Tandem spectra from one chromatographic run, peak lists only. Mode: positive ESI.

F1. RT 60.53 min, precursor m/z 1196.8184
613.9637   37 / 693.7762   36 / 700.7390   36 / 711.0055   79 / 754.9238   43 / 869.9056   37 / 873.0474   55 / 1084.4160   58 / 1139.1595   63 / 1179.2371   100

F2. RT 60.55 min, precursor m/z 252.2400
140.1546   100 / 140.9883   7 / 154.0505   14 / 180.9897   42

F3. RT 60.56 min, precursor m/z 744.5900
184.1357   39 / 365.3905   5 / 603.7028   100 / 604.4026   5 / 612.8307   6 / 613.8503   14 / 725.9355   5 / 726.9014   14

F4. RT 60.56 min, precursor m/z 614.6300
296.3303   5 / 297.3335   6 / 325.3647   7 / 441.4478   5 / 483.4953   5 / 554.5754   5 / 568.5921   6 / 595.6201   13 / 596.6248   11 / 614.6360   100

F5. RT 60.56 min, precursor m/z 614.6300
441.6615   10 / 483.7489   11 / 497.7646   9 / 511.7834   8 / 539.8104   9 / 553.8283   13 / 558.6581   20 / 567.8481   14 / 595.8906   100 / 596.8717   45

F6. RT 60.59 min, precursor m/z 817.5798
156.1377   8 / 179.9819   7 / 184.0727   100 / 185.0763   27 / 186.0770   27 / 187.0797   7 / 373.2404   14 / 441.2063   5 / 677.5478   7 / 759.5267   4

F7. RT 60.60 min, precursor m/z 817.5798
184.1288   5 / 632.7903   5 / 633.8007   100 / 677.7338   4 / 759.7812   6 / 775.6991   12 / 800.9464   7

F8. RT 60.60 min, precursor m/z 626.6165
271.3308   4 / 442.6720   5 / 482.6673   11 / 568.8029   22 / 569.6804   15 / 570.6440   80 / 571.5131   4 / 608.0320   7 / 608.8320   100 / 609.7445   11

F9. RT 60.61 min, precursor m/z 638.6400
550.9605   4 / 576.8802   5 / 603.7740   28 / 619.9661   9 / 620.8853   100 / 621.8091   26

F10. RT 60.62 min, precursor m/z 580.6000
209.2412   9 / 210.2056   7 / 520.7620   5 / 523.6223   8 / 524.6288   6 / 534.7887   4 / 544.8182   5 / 561.8289   41 / 562.8000   100 / 563.7617   22

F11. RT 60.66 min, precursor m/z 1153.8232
498.6948   83 / 546.0295   78 / 650.9714   64 / 733.8749   64 / 993.0686   66 / 1079.3243   93 / 1108.4941   69 / 1119.1285   81 / 1125.0477   73 / 1137.1692   100

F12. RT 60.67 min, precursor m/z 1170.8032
550.0361   64 / 568.6776   46 / 682.9890   44 / 683.9509   53 / 685.0363   45 / 745.7069   42 / 846.9897   48 / 1008.9336   81 / 1100.1929   77 / 1153.2064   100

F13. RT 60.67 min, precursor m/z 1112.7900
498.8279   24 / 510.6103   17 / 579.8305   13 / 625.9816   21 / 846.4583   17 / 979.1605   15 / 1051.5804   15 / 1081.2260   38 / 1095.2389   100 / 1098.0858   14

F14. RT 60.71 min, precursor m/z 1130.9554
616.7500   22 / 626.9316   39 / 644.9261   87 / 907.0825   19 / 969.1248   73 / 970.0708   45 / 1019.2819   100 / 1050.6335   18 / 1071.4111   18 / 1113.2810   67

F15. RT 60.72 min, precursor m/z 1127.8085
465.4584   27 / 479.4556   27 / 509.6856   22 / 513.4745   22 / 567.7027   38 / 1016.3816   26 / 1053.2230   21 / 1068.1608   33 / 1110.1766   100 / 1111.3464   28

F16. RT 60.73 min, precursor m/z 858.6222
184.1706   17 / 196.2242   19 / 246.2122   25 / 603.7950   6 / 673.9146   100 / 717.9966   17 / 799.2096   8 / 800.9266   6 / 840.0717   15 / 841.1301   28

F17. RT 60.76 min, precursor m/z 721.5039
184.1094   100 / 185.1493   9 / 371.2427   9 / 580.8040   8 / 662.9900   8 / 675.9318   16 / 676.8246   8 / 702.9532   10 / 703.8805   22 / 704.8556   10

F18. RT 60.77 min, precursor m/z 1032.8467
352.7239   22 / 430.4078   33 / 472.4323   21 / 564.8132   88 / 565.8582   51 / 920.9697   18 / 957.0483   18 / 975.1522   21 / 1001.2255   18 / 1015.1970   100

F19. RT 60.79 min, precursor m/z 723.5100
184.0533   37 / 622.7122   42 / 663.5283   37 / 664.6638   60 / 667.6971   70 / 677.9583   46 / 678.7109   74 / 704.9347   97 / 705.8081   100 / 706.6553   58

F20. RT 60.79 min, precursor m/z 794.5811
120.9658   49 / 123.1160   5 / 146.9811   16 / 164.0078   97 / 184.0728   85 / 631.5647   70 / 632.6356   8 / 653.5457   100 / 735.5263   16 / 751.5317   14

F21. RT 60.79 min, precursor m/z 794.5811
609.8213   6 / 614.8126   5 / 632.9758   7 / 639.9092   13 / 653.7570   80 / 670.8905   6 / 735.0400   13 / 735.8517   51 / 751.7469   100 / 776.9500   25

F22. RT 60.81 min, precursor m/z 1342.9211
627.6412   36 / 963.1818   46 / 996.0306   63 / 1004.3777   23 / 1051.9116   44 / 1053.1232   37 / 1055.7424   32 / 1214.0487   65 / 1243.6406   100 / 1325.5109   73

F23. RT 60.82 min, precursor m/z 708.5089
184.0729   48 / 185.0765   9 / 495.2661   24 / 551.3264   74 / 607.3896   100 / 663.4519   72

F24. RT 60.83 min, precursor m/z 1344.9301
474.4519   36 / 732.7128   28 / 772.8328   42 / 875.1321   34 / 1054.2279   100 / 1060.4431   50 / 1078.3660   42 / 1088.9465   34 / 1157.7819   30 / 1287.8086   30

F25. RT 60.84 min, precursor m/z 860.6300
196.1475   12 / 246.1580   100 / 496.3277   13 / 675.2323   13 / 675.9417   40 / 801.8854   14 / 802.8967   15 / 842.1161   29 / 843.1022   50 / 844.0242   14

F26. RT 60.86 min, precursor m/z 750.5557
363.9421   8 / 387.4485   8 / 389.8877   20 / 453.7114   12 / 565.8042   8 / 650.0857   43 / 663.7379   100 / 665.2313   13 / 707.7690   12 / 733.1688   9

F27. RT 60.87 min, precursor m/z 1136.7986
431.5127   61 / 632.9147   63 / 650.9546   100 / 811.9254   21 / 812.8881   50 / 897.6118   21 / 938.8928   22 / 954.6244   23 / 1080.7979   21 / 1119.2192   26

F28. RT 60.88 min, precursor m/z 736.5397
184.1222   50 / 266.3334   23 / 295.2808   15 / 448.5146   18 / 663.5746   100 / 676.9182   11 / 701.8347   15 / 717.8525   27 / 718.9043   55 / 719.8490   16

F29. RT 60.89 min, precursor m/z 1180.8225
567.9495   13 / 597.8253   15 / 694.9514   100 / 857.1095   13 / 1018.1917   32 / 1019.0972   27 / 1069.2804   25 / 1104.1130   18 / 1125.0658   16 / 1163.4592   51

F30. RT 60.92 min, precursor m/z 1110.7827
309.3355   100 / 561.3314   50 / 739.1982   50 / 757.2701   81 / 802.2743   59 / 939.1713   49 / 948.9469   50 / 999.1873   96 / 1052.0278   86 / 1061.1410   53

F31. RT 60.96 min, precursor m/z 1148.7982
566.8105   38 / 570.8904   38 / 656.1348   54 / 662.9535   23 / 925.0586   40 / 976.6732   27 / 985.0406   24 / 1037.3187   95 / 1122.8234   22 / 1131.2048   100

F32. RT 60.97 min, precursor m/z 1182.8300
523.7500   61 / 599.0386   40 / 677.9216   41 / 697.0516   45 / 781.1528   34 / 859.3191   42 / 1071.2310   44 / 1112.3201   54 / 1120.1486   54 / 1165.3213   100

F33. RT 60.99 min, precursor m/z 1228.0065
468.6644   38 / 566.8768   41 / 623.7285   46 / 626.7996   42 / 715.0841   46 / 760.9995   80 / 761.9308   100 / 999.7480   49 / 1092.0284   50 / 1211.3735   39

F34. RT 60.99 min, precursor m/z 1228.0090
623.5082   45 / 667.8906   43 / 761.0692   100 / 799.2725   76 / 817.6608   46 / 892.4391   58 / 1004.1562   37 / 1112.5470   80 / 1210.4641   46 / 1211.1715   40

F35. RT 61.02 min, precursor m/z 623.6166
282.2797   17 / 294.3158   22 / 296.3290   16 / 300.2861   15 / 368.3876   22 / 455.1967   14 / 511.2576   41 / 567.3228   28 / 604.6321   31 / 605.6425   100

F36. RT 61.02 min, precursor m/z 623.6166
492.9706   5 / 564.1057   5 / 565.7924   100 / 566.6280   9 / 567.5798   61 / 568.4406   4 / 587.9969   6 / 604.9045   54 / 605.8502   99 / 606.8607   31

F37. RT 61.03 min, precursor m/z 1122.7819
618.8956   81 / 634.5800   36 / 961.0607   51 / 965.2009   40 / 991.4370   34 / 1010.2571   36 / 1011.2794   100 / 1079.0670   36 / 1091.2628   61 / 1105.1299   79

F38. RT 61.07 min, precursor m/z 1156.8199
316.3495   55 / 414.4239   44 / 569.5103   77 / 671.0563   36 / 832.8728   52 / 926.0299   37 / 995.0386   100 / 1027.1696   48 / 1079.5438   34 / 1139.2640   72

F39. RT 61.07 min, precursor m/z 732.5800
184.0728   100 / 339.2885   10 / 340.2922   14 / 341.2939   6 / 365.2635   4 / 367.3198   18 / 368.3232   32 / 369.3258   17

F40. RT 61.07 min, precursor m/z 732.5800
184.2014   20 / 364.4451   100 / 366.4484   22 / 392.4787   43 / 713.8533   50 / 714.8516   25

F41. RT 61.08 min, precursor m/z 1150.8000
522.6509   38 / 539.6401   31 / 573.6270   42 / 664.8350   39 / 812.9982   83 / 1038.4200   99 / 1039.2603   76 / 1119.3008   47 / 1121.2426   32 / 1133.3116   100

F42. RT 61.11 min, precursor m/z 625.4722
457.2858   4 / 513.3481   40 / 569.4106   100 / 625.4734   16

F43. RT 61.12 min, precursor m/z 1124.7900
522.6180   100 / 538.6575   34 / 928.7372   30 / 997.0211   33 / 1013.1981   31 / 1051.5099   27 / 1073.5652   30 / 1083.2671   35 / 1107.2007   88 / 1108.0631   22

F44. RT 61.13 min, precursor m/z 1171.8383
612.6060   9 / 616.7236   6 / 703.6974   7 / 902.9858   8 / 909.0784   10 / 1009.1018   7 / 1010.1288   25 / 1011.1321   100 / 1012.0699   7 / 1155.6725   14

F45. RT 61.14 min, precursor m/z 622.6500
564.8495   10 / 566.6575   5 / 577.8108   9 / 604.8140   100 / 605.7637   34

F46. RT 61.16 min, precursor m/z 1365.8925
696.7483   53 / 765.6569   67 / 1046.5482   48 / 1160.3273   60 / 1251.4324   51 / 1255.9116   54 / 1274.6292   54 / 1344.1788   47 / 1347.4493   67 / 1348.4955   100

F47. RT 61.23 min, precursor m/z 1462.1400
392.4828   30 / 393.4718   23 / 590.8065   12 / 591.8458   11 / 730.7610   68 / 731.8325   100 / 732.8559   52 / 982.2257   21 / 983.1753   20 / 1405.9703   13

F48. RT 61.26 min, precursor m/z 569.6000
97.1011   5 / 268.2714   6 / 296.3307   8 / 300.3254   100 / 301.3289   17 / 312.3256   4 / 550.5928   4 / 569.6054   81

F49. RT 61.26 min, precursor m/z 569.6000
302.3763   18 / 512.7319   27 / 513.5621   47 / 550.8092   100 / 551.8248   59 / 552.7623   19

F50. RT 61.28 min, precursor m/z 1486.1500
390.4360   25 / 392.4212   21 / 615.7476   24 / 730.1853   9 / 730.8389   58 / 754.9123   11 / 755.8348   11 / 756.8214   100 / 979.0820   30 / 1007.1760   19

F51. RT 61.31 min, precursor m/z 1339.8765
620.7970   56 / 632.8775   51 / 746.9163   65 / 768.6387   38 / 772.9318   55 / 779.6395   45 / 882.0288   46 / 1049.3595   36 / 1220.4926   87 / 1322.3881   100

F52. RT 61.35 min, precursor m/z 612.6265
496.7209   8 / 510.6776   4 / 552.7743   5 / 566.7416   5 / 578.8572   7 / 594.8167   100

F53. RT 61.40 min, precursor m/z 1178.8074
566.6822   65 / 601.6434   29 / 855.1957   30 / 938.8260   37 / 999.3055   40 / 1016.1210   62 / 1017.1083   100 / 1073.4065   42 / 1091.4076   38 / 1161.1327   60

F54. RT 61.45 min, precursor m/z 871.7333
685.8429   10 / 686.8240   100 / 758.9670   8 / 759.9169   8 / 814.0531   5 / 854.1157   21

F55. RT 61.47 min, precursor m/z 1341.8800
772.9576   31 / 774.2023   50 / 775.0145   85 / 776.9401   22 / 781.7200   23 / 1051.3898   32 / 1229.1615   21 / 1270.3798   26 / 1310.1633   19 / 1324.6151   100

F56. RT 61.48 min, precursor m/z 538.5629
239.2969   43 / 480.6859   6 / 492.7359   5 / 503.6975   19 / 505.2616   9 / 508.6824   12 / 519.7313   7 / 520.8556   100 / 521.7329   11

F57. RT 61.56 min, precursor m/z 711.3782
340.1349   36 / 370.4566   14 / 586.8266   9 / 654.7469   14 / 655.7424   30 / 665.6348   18 / 666.7523   11 / 692.9360   100 / 693.9044   87 / 694.5709   76

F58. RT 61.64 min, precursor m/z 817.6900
184.1015   95 / 185.0647   11 / 186.1685   8 / 631.7748   5 / 632.7521   100 / 799.9165   41

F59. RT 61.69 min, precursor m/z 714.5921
596.8364   90 / 597.8484   70 / 627.6847   28 / 655.9010   11 / 657.8491   20 / 677.9066   73 / 678.9994   25 / 695.9037   100 / 696.8783   81 / 697.7794   16

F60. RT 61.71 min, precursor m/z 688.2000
149.0444   42 / 221.0836   30 / 225.0425   28 / 343.0146   43 / 357.0665   58 / 359.0322   29 / 360.0282   40 / 361.0250   100 / 362.0251   40 / 363.0229   42

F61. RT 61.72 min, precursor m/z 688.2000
343.1585   13 / 356.2278   8 / 357.2481   18 / 358.2465   10 / 359.1955   10 / 429.2556   14 / 430.2556   30 / 431.2643   100 / 432.2538   63 / 433.2646   76

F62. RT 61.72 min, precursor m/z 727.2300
364.3990   81 / 390.4442   40 / 475.4677   16 / 595.9388   31 / 596.8365   52 / 627.7105   100 / 628.8321   48 / 670.8508   30 / 708.8558   61 / 709.9642   43

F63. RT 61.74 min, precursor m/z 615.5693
279.3385   18 / 307.3834   14 / 363.4167   7 / 470.6745   10 / 557.7098   10 / 559.6923   7 / 579.9158   7 / 580.9186   8 / 596.8205   74 / 597.7758   100

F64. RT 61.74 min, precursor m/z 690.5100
149.0444   47 / 151.0411   37 / 223.0798   33 / 227.0387   44 / 345.0123   43 / 358.0666   33 / 359.0628   46 / 361.0255   84 / 362.0255   71 / 363.0226   100

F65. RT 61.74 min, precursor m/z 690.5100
431.2771   8 / 432.2795   11 / 433.2708   24 / 434.2584   9 / 435.2650   10 / 633.6867   46 / 634.6739   100 / 671.8560   5 / 672.9275   6

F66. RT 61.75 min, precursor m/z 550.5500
221.2458   8 / 492.6709   7 / 493.6699   8 / 494.7175   20 / 495.4822   7 / 515.7845   7 / 518.8171   14 / 531.7693   5 / 532.7458   57 / 533.7195   100

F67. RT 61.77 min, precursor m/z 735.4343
184.1888   65 / 322.1801   35 / 592.9106   13 / 593.8182   44 / 594.8647   12 / 637.8246   15 / 689.7832   33 / 690.7502   28 / 716.9607   23 / 718.3665   100

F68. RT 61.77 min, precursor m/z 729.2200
390.4221   100 / 391.4126   25 / 392.4126   9 / 597.8759   16 / 612.8395   15 / 710.8206   20 / 711.8771   18

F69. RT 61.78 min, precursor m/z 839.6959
184.0952   100 / 468.6731   29 / 469.6676   56 / 470.6806   9 / 699.9354   6 / 700.8706   6 / 726.8533   5 / 779.8363   10 / 780.7903   40 / 821.8845   49

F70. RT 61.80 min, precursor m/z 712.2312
266.2832   18 / 294.3145   100 / 295.3184   17 / 352.3921   9 / 610.5491   6

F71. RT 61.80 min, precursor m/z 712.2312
595.8905   15 / 610.7654   32 / 611.7295   15 / 656.9116   30 / 657.7771   18 / 667.8812   24 / 676.9418   88 / 677.9733   55 / 694.9252   100 / 695.9728   62

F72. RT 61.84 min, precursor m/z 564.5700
371.2163   17 / 506.7800   8 / 519.7206   9 / 527.7448   9 / 528.7433   10 / 536.8059   92 / 537.8773   14 / 545.7723   36 / 546.7573   100 / 547.6680   26

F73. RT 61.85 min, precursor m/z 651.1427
221.1982   7 / 355.1142   10 / 489.2051   8 / 592.7751   13 / 594.6881   14 / 595.6514   32 / 605.8130   7 / 615.8708   8 / 632.8549   100 / 633.8019   50

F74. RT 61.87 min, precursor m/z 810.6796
146.9814   32 / 184.0728   66 / 207.9975   10 / 264.2681   15 / 605.5383   9 / 626.5812   15 / 627.5883   100 / 751.5832   42

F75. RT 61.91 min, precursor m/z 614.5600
409.7083   6 / 469.6579   10 / 483.6838   8 / 579.8109   25 / 580.9493   4 / 595.8430   100 / 596.8273   56 / 597.6819   16

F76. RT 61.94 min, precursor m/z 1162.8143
548.9351   21 / 657.9545   18 / 658.8777   56 / 674.9648   19 / 675.9001   25 / 676.9313   100 / 939.0402   17 / 1000.9200   47 / 1077.1248   16 / 1145.1605   57

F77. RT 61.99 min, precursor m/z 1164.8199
568.9062   24 / 583.8120   39 / 604.9257   35 / 734.1356   21 / 1053.3516   52 / 1107.8228   21 / 1133.2118   47 / 1146.7220   29 / 1147.3737   100 / 1148.1229   39

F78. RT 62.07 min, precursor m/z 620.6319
265.3264   7 / 563.8789   4 / 564.5645   17 / 602.8208   100 / 603.7637   10

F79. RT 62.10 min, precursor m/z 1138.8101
541.6528   15 / 554.4561   21 / 568.7150   19 / 687.6456   17 / 875.0704   15 / 1026.2130   18 / 1027.2229   15 / 1028.5242   15 / 1107.2623   22 / 1121.2253   100

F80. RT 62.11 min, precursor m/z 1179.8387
591.6700   31 / 620.7031   48 / 621.6343   38 / 830.8470   41 / 921.1797   32 / 1019.2502   38 / 1065.1068   36 / 1069.2096   65 / 1105.3102   47 / 1163.5421   100

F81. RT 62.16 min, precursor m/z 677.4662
565.5705   12 / 621.6183   100 / 622.3999   6 / 658.8806   4 / 659.8985   4

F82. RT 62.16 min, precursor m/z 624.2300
149.0445   56 / 167.0549   21 / 221.0837   96 / 225.0424   100 / 239.0943   64 / 281.0504   21 / 295.1024   29 / 299.0609   44 / 605.6400   15 / 606.6519   14

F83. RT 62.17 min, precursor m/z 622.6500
339.4101   9 / 530.7130   10 / 548.7239   6 / 564.7960   6 / 566.5746   16 / 604.2018   10 / 604.8282   100 / 605.7686   13

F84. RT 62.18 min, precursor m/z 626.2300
149.0444   55 / 221.0835   100 / 222.0843   27 / 223.0801   38 / 225.0423   90 / 227.0384   32 / 239.0944   64 / 295.1021   32 / 297.0996   29 / 299.0606   28

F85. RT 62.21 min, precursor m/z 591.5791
534.7384   7 / 535.7272   100 / 545.7953   10 / 555.8068   5 / 572.9283   7 / 573.8406   40 / 574.7424   4

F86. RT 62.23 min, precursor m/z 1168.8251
582.4880   17 / 682.8447   15 / 845.0100   11 / 1057.3837   12 / 1088.3599   100 / 1113.8297   16 / 1119.2537   11 / 1151.3446   21 / 1152.2638   14 / 1157.8253   12

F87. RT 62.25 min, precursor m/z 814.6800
184.1807   100 / 185.1647   12 / 629.8068   8 / 797.0616   26

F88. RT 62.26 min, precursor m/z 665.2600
282.3346   8 / 552.5161   14 / 607.6810   15 / 608.6029   100 / 609.5969   56 / 617.8446   38 / 618.8656   14 / 629.8463   9 / 646.8665   64 / 647.8671   47

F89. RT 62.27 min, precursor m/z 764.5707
184.1472   44 / 185.1211   18 / 467.6569   24 / 491.5597   72 / 575.7971   18 / 579.8315   30 / 707.9751   16 / 746.0405   51 / 746.9452   100 / 747.9275   31

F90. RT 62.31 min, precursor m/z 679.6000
384.1441   6 / 439.2019   5 / 440.2049   13 / 441.2089   10 / 510.2829   16 / 511.2871   20 / 565.3451   5 / 566.3455   42 / 567.3486   100 / 623.4109   15

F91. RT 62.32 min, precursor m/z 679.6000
566.6480   5 / 567.5479   8 / 622.6755   22 / 623.6340   100 / 660.9895   6 / 661.8603   9

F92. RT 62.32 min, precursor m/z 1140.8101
554.6672   28 / 555.7098   36 / 556.4294   37 / 794.0551   27 / 979.1260   28 / 1029.2185   48 / 1037.1852   27 / 1081.2845   34 / 1122.5699   51 / 1123.4707   100

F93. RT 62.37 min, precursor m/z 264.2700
118.0713   10 / 122.0592   14 / 132.1585   82 / 133.1715   100 / 141.1674   16 / 149.0468   17 / 181.0852   15 / 229.1927   10 / 247.1949   55 / 249.2597   8

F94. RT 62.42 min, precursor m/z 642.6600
296.3302   78 / 297.3339   100 / 469.4795   59 / 483.4956   79 / 484.4980   70 / 497.5112   63 / 498.5135   72 / 511.5264   61 / 512.5291   67 / 526.5453   66

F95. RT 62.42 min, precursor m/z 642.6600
469.6736   17 / 483.6909   21 / 484.6953   13 / 497.6917   19 / 498.7247   14 / 511.7383   18 / 525.7623   17 / 539.7593   16 / 623.9106   100 / 624.8630   87

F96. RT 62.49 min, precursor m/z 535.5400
123.1631   6 / 137.1833   6 / 477.7585   5 / 493.6989   5 / 499.7323   23 / 503.7744   4 / 516.7361   29 / 517.7364   100 / 518.7347   7

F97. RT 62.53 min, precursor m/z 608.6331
551.6132   10 / 552.5509   38 / 589.8552   26 / 590.8680   100 / 591.8270   17

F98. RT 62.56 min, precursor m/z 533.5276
95.0853   66 / 97.1010   43 / 109.1009   100 / 111.1165   35 / 113.0594   60 / 123.1165   86 / 137.1319   57 / 151.1477   54 / 155.1062   36 / 533.5222   84

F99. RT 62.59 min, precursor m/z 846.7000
146.9816   4 / 184.0728   100 / 185.0767   15 / 186.0771   12 / 661.6075   15

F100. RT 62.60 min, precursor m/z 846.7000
660.8323   6 / 661.8403   100 / 684.8746   18 / 829.0509   8

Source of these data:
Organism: Homo sapiens
Mass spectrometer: LTQ Orbitrap Velos
Preparation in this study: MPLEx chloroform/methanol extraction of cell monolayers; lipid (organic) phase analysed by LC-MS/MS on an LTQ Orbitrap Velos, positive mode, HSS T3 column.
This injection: method: lipidomics LC-MS/MS positive mode, HSS T3 column, LTQ Orbitrap Velos; time: 24 h; material: primary human airway epithelial cells; treatment: icMERS-CoV infection
Title: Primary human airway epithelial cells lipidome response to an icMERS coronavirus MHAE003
